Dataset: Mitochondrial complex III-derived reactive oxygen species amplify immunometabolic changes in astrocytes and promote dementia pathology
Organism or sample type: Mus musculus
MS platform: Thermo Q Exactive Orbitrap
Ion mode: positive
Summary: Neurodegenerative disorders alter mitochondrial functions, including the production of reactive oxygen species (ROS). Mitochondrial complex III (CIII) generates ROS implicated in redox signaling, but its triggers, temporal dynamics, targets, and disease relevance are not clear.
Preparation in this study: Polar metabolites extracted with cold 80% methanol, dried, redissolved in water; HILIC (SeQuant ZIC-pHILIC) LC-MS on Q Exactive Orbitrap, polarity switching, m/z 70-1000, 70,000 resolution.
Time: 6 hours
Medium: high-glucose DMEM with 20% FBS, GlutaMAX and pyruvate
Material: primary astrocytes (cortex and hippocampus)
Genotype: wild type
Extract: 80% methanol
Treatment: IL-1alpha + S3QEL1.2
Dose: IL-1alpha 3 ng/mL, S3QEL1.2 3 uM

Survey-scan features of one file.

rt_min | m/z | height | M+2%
16.25 | 319.118 | 4.5e4 | -
16.25 | 453.020 | 4.4e4 | -
16.25 | 393.194 | 4.4e4 | -
16.25 | 523.341 | 4.2e4 | -
16.25 | 87.078 | 3.6e4 | -
16.25 | 126.091 | 3.5e4 | -
16.25 | 475.003 | 3.3e4 | -
16.25 | 621.317 | 3.2e4 | -
16.25 | 159.112 | 3.1e4 | -
16.25 | 120.048 | 3.1e4 | -
16.27 | 202.180 | 3.1e5 | -
16.27 | 317.059 | 2.8e5 | -
16.27 | 219.082 | 2.6e5 | -
16.27 | 355.085 | 1.4e5 | -
16.27 | 213.074 | 1.1e5 | -
16.27 | 491.171 | 7.6e4 | -
16.27 | 167.081 | 6.0e4 | -
16.27 | 589.148 | 5.6e4 | -
16.27 | 373.054 | 5.0e4 | -
16.29 | 70.065 | 2.0e5 | -
16.29 | 567.166 | 7.2e4 | -
16.29 | 213.142 | 6.0e4 | -
16.29 | 643.299 | 4.6e4 | -
16.29 | 184.045 | 4.5e4 | -
16.29 | 73.063 | 4.4e4 | -
16.29 | 171.095 | 4.2e4 | -
16.29 | 627.131 | 3.9e4 | -
16.29 | 138.091 | 3.8e4 | -
16.29 | 298.135 | 3.7e4 | -
16.29 | 292.197 | 3.6e4 | -
16.29 | 536.164 | 3.6e4 | -
16.29 | 158.117 | 3.5e4 | -
16.29 | 311.051 | 3.1e4 | -
16.29 | 172.133 | 3.1e4 | -
16.31 | 371.212 | 2.7e5 | -
16.31 | 175.131 | 2.0e5 | -
16.31 | 386.206 | 2.0e5 | -
16.31 | 389.345 | 1.4e5 | -
16.31 | 175.104 | 1.2e5 | -
16.31 | 157.108 | 1.1e5 | -
